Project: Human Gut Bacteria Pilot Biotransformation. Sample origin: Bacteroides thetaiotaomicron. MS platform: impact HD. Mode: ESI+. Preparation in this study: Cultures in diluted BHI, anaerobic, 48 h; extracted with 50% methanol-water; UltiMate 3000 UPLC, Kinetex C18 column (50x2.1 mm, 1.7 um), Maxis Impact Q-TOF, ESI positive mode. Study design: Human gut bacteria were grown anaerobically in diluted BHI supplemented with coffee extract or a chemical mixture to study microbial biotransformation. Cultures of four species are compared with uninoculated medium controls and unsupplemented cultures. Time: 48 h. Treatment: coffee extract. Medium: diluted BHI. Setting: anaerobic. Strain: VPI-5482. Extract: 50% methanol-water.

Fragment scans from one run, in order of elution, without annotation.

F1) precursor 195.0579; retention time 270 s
72.8819 = 3
96.9954 = 3
108.9964 = 2
110.0276 = 15
111.0287 = 2
116.9437 = 4
123.0014 = 17
132.9162 = 6
138.0270 = 100
139.0288 = 8
144.0029 = 3
148.9345 = 3
150.9325 = 11
163.0300 = 2
195.0581 = 24

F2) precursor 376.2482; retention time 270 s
70.0087 = 5
110.0279 = 6
120.0385 = 8
134.9547 = 5
138.9997 = 6
148.0171 = 5
149.0175 = 6
208.1172 = 4
209.1013 = 17
218.1034 = 11
244.1430 = 6
275.1536 = 8
292.1833 = 40
293.1668 = 13
302.1692 = 32
358.2407 = 7
376.2470 = 100

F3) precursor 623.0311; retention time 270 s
125.9500 = 4
289.9225 = 5
331.9407 = 4
351.9462 = 7
353.9403 = 5
393.9592 = 13
413.9657 = 12
415.9635 = 8
455.9800 = 11
457.9789 = 4
475.9882 = 16
477.9832 = 30
540.0019 = 86
541.0065 = 9
558.0124 = 27
623.0314 = 100

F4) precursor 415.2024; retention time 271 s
91.0042 = 4
104.9874 = 2
107.0403 = 13
109.0585 = 2
117.0266 = 3
119.0427 = 100
120.0468 = 9
133.0256 = 2
135.0410 = 24
136.0389 = 2
205.0527 = 2
241.0831 = 2
259.0930 = 3
292.9641 = 3
353.1919 = 2
371.1933 = 3
372.2187 = 2
413.2824 = 2

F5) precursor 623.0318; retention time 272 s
329.9410 = 4
331.9373 = 6
333.9349 = 4
351.9471 = 5
393.9581 = 17
413.9671 = 10
415.9651 = 11
455.9808 = 15
457.9767 = 6
475.9901 = 16
477.9829 = 36
540.0032 = 85
541.0084 = 6
558.0146 = 28
623.0336 = 100

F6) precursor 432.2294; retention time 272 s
83.9936 = 3
84.0310 = 3
91.0054 = 5
98.9950 = 5
107.0397 = 32
108.0439 = 4
110.9972 = 4
119.0428 = 100
120.0475 = 3
129.0601 = 4
135.0413 = 50
136.0432 = 11
147.0297 = 5
158.0782 = 3
186.9622 = 3
259.1018 = 6
355.2141 = 3
371.2046 = 5

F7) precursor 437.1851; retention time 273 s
110.0281 = 13
128.9121 = 7
129.0605 = 5
175.0858 = 4
211.0983 = 4
435.2589 = 6
437.1859 = 100

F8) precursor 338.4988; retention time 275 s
70.0103 = 16
101.9044 = 22
104.9464 = 12
110.0271 = 100
120.0368 = 21
129.0611 = 23
130.0437 = 26
139.0891 = 12
179.9314 = 35
197.9455 = 44
215.9585 = 22
217.1053 = 12
218.1101 = 12
226.1288 = 19
240.1019 = 25
244.1402 = 25
266.1364 = 19
292.9642 = 14

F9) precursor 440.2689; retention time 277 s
85.0512 = 3
86.0473 = 4
95.0366 = 5
109.0559 = 12
110.0286 = 6
111.0731 = 3
116.0253 = 3
123.0750 = 5
179.0829 = 3
243.2080 = 4
244.1062 = 3
244.2121 = 4
268.2456 = 14
299.2406 = 100
300.2431 = 8
359.2045 = 4
437.1849 = 11
438.1875 = 15

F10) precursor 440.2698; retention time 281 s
109.0564 = 6
110.0276 = 7
135.0769 = 5
159.0556 = 6
183.1188 = 6
199.0788 = 6
268.2459 = 20
269.2506 = 7
299.2411 = 100
300.2458 = 11
437.1815 = 11
438.1731 = 6

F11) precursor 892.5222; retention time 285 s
133.9837 = 1
154.9483 = 3
155.0448 = 1
320.1446 = 4
321.1487 = 3
438.2901 = 1
439.2893 = 4
552.3840 = 2
553.3854 = 2
627.3463 = 1
735.0773 = 2
745.4568 = 14
746.4467 = 3
747.4567 = 3
892.5261 = 100

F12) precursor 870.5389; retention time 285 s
86.0472 = 24
155.0463 = 14
156.0586 = 3
297.2007 = 5
320.1452 = 100
321.1516 = 23
325.1976 = 98
326.2012 = 22
410.2872 = 6
424.3215 = 5
433.2325 = 7
434.2336 = 7
438.2882 = 91
439.2929 = 32
440.2883 = 6
537.4035 = 4
551.3766 = 16
552.3805 = 7

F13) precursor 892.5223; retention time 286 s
140.0279 = 1
320.1438 = 2
321.1445 = 2
325.1929 = 3
383.2162 = 2
438.2848 = 2
439.2920 = 4
440.2942 = 2
441.3022 = 1
551.3766 = 1
552.3713 = 1
553.3965 = 1
745.4460 = 8
746.4516 = 3
892.5223 = 100

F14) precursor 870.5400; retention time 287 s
86.0461 = 17
155.0443 = 9
181.0561 = 4
223.0831 = 6
297.1982 = 9
320.1445 = 100
321.1447 = 18
325.1961 = 93
326.1962 = 11
337.0969 = 6
410.2920 = 5
433.2424 = 13
434.2329 = 6
438.2888 = 73
439.2964 = 23
551.3778 = 18
552.3764 = 10
852.5396 = 4

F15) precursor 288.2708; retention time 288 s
59.9865 = 2
70.0109 = 4
81.0177 = 7
83.0340 = 6
84.0322 = 3
95.0376 = 12
97.0533 = 4
110.0281 = 3
123.0710 = 3
152.9085 = 4
215.9722 = 2
226.2273 = 6
240.2432 = 89
241.2472 = 15
252.2463 = 32
270.2589 = 100
271.2603 = 12
272.2579 = 2

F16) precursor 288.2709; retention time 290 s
59.9867 = 4
66.9982 = 4
70.0103 = 3
81.0181 = 10
83.0343 = 7
95.0373 = 18
97.0536 = 4
109.0565 = 6
110.0264 = 3
226.2273 = 14
227.2320 = 2
240.2450 = 100
241.2480 = 17
252.2461 = 28
253.2507 = 5
270.2587 = 97
271.2619 = 15
272.2649 = 3

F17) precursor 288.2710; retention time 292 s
59.9869 = 4
66.9979 = 3
69.0145 = 3
70.0098 = 2
81.0180 = 11
83.0346 = 4
95.0373 = 14
97.0519 = 3
109.0563 = 6
226.2264 = 11
227.2323 = 2
240.2449 = 100
241.2486 = 16
252.2460 = 25
253.2500 = 4
270.2588 = 90
271.2612 = 15
288.2711 = 3

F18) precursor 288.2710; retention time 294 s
59.9870 = 3
66.9980 = 4
70.0098 = 3
79.0017 = 3
81.0182 = 10
83.0345 = 6
95.0366 = 18
109.0561 = 9
110.0269 = 2
226.2276 = 11
227.2332 = 3
240.2449 = 95
241.2501 = 12
252.2465 = 29
253.2499 = 5
270.2587 = 100
271.2628 = 16
272.2639 = 2

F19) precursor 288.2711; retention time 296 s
66.9979 = 3
69.0144 = 4
70.0101 = 3
81.0177 = 16
83.0339 = 5
95.0379 = 18
97.0549 = 5
109.0568 = 7
110.0270 = 5
151.1103 = 2
226.2273 = 9
240.2456 = 100
241.2488 = 12
252.2468 = 28
253.2540 = 2
270.2584 = 83
271.2612 = 23
288.2684 = 2

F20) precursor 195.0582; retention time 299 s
83.0086 = 14
90.8986 = 8
108.9934 = 8
110.0268 = 30
111.0078 = 3
123.0002 = 25
132.9186 = 10
138.0266 = 100
139.0292 = 10
150.9323 = 13
181.0375 = 2
195.0575 = 33

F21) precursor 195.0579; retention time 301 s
68.9913 = 3
72.8849 = 2
83.0082 = 5
90.8993 = 2
108.9945 = 4
110.0263 = 32
111.0079 = 2
123.0024 = 15
124.0018 = 3
132.9178 = 4
137.9769 = 2
138.0270 = 100
139.0289 = 4
142.9146 = 4
150.9331 = 3
195.0574 = 25

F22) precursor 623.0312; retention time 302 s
289.9232 = 4
331.9352 = 8
333.9340 = 5
337.0904 = 4
393.9596 = 13
395.9567 = 4
413.9689 = 12
415.9616 = 12
455.9781 = 15
457.9775 = 5
475.9861 = 18
477.9836 = 31
540.0034 = 75
541.0045 = 11
558.0145 = 29
623.0324 = 100

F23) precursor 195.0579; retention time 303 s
70.9044 = 4
83.0078 = 6
90.8986 = 3
98.9300 = 3
108.0131 = 2
108.9943 = 2
110.0262 = 22
111.0265 = 3
123.0006 = 13
132.9167 = 5
138.0269 = 100
139.0286 = 4
150.9313 = 12
168.9456 = 3
195.0569 = 30

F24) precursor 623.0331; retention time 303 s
291.9208 = 4
331.9407 = 5
351.9453 = 5
393.9578 = 12
395.9502 = 4
413.9691 = 10
415.9627 = 11
455.9772 = 14
457.9744 = 6
475.9881 = 12
477.9812 = 31
540.0017 = 93
541.0061 = 8
558.0144 = 24
559.0167 = 4
623.0307 = 100

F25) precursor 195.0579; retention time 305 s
70.9037 = 3
80.9930 = 3
83.0088 = 5
108.9915 = 4
110.0266 = 19
111.0287 = 5
123.0005 = 15
132.9170 = 8
138.0265 = 100
139.0312 = 3
150.9334 = 6
195.0589 = 20

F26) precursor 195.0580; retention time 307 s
70.9026 = 5
83.0090 = 6
90.8991 = 3
108.9942 = 5
110.0273 = 21
111.0323 = 3
116.9435 = 3
123.0005 = 19
132.9187 = 5
138.0269 = 100
139.0304 = 6
150.9325 = 5
195.0577 = 27

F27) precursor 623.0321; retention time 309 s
287.9286 = 8
289.9236 = 5
329.9414 = 5
331.9383 = 9
333.9341 = 5
351.9479 = 6
353.9387 = 5
393.9633 = 14
413.9673 = 11
415.9601 = 14
455.9805 = 17
475.9894 = 22
477.9833 = 30
478.9805 = 7
540.0019 = 99
541.0064 = 8
558.0148 = 30
623.0297 = 100

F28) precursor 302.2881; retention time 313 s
59.9867 = 5
66.9975 = 4
70.0105 = 4
81.0177 = 9
82.0215 = 3
83.0347 = 4
95.0378 = 18
97.0538 = 4
109.0548 = 5
111.0714 = 3
240.2451 = 9
254.2617 = 98
255.2665 = 13
266.2632 = 25
267.2717 = 4
284.2756 = 100
285.2781 = 19
302.2866 = 3

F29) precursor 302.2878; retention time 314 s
66.9982 = 5
81.0174 = 10
83.0343 = 5
85.0511 = 3
95.0372 = 19
97.0529 = 3
109.0556 = 13
123.0739 = 2
240.2454 = 11
241.2438 = 2
254.2623 = 86
255.2663 = 18
256.2646 = 3
266.2639 = 26
267.2661 = 11
284.2757 = 100
285.2778 = 23
286.2795 = 3

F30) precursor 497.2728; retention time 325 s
104.9489 = 6
107.9213 = 7
110.0257 = 6
120.9443 = 5
128.9176 = 10
186.9646 = 9
220.9552 = 6
441.2099 = 24
442.2108 = 16
497.2725 = 100
